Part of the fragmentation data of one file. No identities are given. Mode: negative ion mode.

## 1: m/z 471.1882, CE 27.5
#m/z	abundance
428.2016	12
427.1979	82
385.1875	13
161.0451	10
113.0236	10
101.0234	52
99.0078	4
89.0234	11
83.0128	20
73.0283	79
71.0127	48
59.0126	100

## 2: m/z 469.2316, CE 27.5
#m/z	abundance
410.2124	13
409.2088	100
295.1095	5
277.1664	27
263.0720	10
219.0817	9
185.0090	17
175.0504	10
174.0488	11
173.0452	24
161.0450	11
141.0187	4
134.0370	7
113.0236	15
101.0235	34
99.0079	14
97.0284	7
93.0337	10
89.0236	8
85.0285	19
83.0128	6
73.0284	17
71.0127	37
69.0334	21
61.9872	6
59.0127	30
57.0334	4

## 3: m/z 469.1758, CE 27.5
#m/z	abundance
299.0448	31
281.0346	4
237.0440	32
136.9907	7
118.9801	8
113.0236	9
87.0077	10
85.0285	5
74.9899	100
71.0127	5
59.0126	5
56.9792	20

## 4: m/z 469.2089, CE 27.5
#m/z	abundance
179.0558	6
137.0965	4
119.0341	7
113.0236	8
101.0234	9
99.0078	100
89.0234	18
73.0283	12
71.0127	17
68.9970	35
59.0126	19

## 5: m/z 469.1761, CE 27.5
#m/z	abundance
299.0448	43
281.0341	7
237.0440	41
118.9801	12
113.0236	10
87.0077	11
85.0285	5
74.9899	100
71.0127	7
59.0127	4
56.9792	26

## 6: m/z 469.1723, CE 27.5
#m/z	abundance
469.1723	12
352.1334	10
351.1302	100
249.0619	9
117.0337	6
113.0236	16
101.0598	68
99.0079	7
87.0077	5
85.0284	12
75.0076	12
71.0127	9
59.0126	9

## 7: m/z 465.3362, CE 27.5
#m/z	abundance
405.2150	74
308.2046	59
190.9295	55
96.9591	90
59.0125	100

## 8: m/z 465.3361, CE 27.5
#m/z	abundance
285.6819	41
221.7253	47
183.8182	36
125.3608	39
92.1616	34
77.5583	36
71.8755	35
71.2498	100
59.0128	88

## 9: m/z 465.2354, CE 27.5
#m/z	abundance
465.2350	7
406.2174	9
405.2138	79
291.0887	5
225.1497	20
191.0557	13
179.0557	20
173.0453	12
167.1073	29
161.0449	9
149.0967	9
149.0448	4
143.0342	6
125.0965	22
119.0341	25
113.0235	22
101.0234	30
96.9589	15
93.0335	5
89.0234	56
87.0076	4
85.0282	11
75.0075	5
72.9920	5
71.0127	50
61.9872	19
59.0126	100
57.0332	8

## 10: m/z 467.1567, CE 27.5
#m/z	abundance
467.1564	13
370.1274	7
350.1190	8
349.1146	100
267.0724	15
249.0619	13
173.0449	6
117.0338	9
113.0235	20
99.0441	48
99.0078	9
95.0128	5
89.0234	4
87.0078	7
85.0284	15
75.0076	16
72.9920	4
71.0127	17
59.0126	14

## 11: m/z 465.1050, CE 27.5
#m/z	abundance
465.1048	100
433.0778	4
421.1152	5
315.0727	4
297.0623	5
167.0345	9
153.0189	23
152.0109	57
123.0444	5
109.0288	34
108.0208	75
71.0126	4

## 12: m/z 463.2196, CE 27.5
#m/z	abundance
301.0354	9
300.0279	17
271.0253	10
255.0300	4
253.0932	15
227.1289	21
210.1215	8
209.1181	100
101.0234	5
83.0492	4
71.0127	5
59.0126	13

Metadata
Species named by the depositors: Musa balbisiana
Acquired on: Q Exactive
Study: Reference metabolome of Musa balbisiana, several tissues, redundant spectra removed
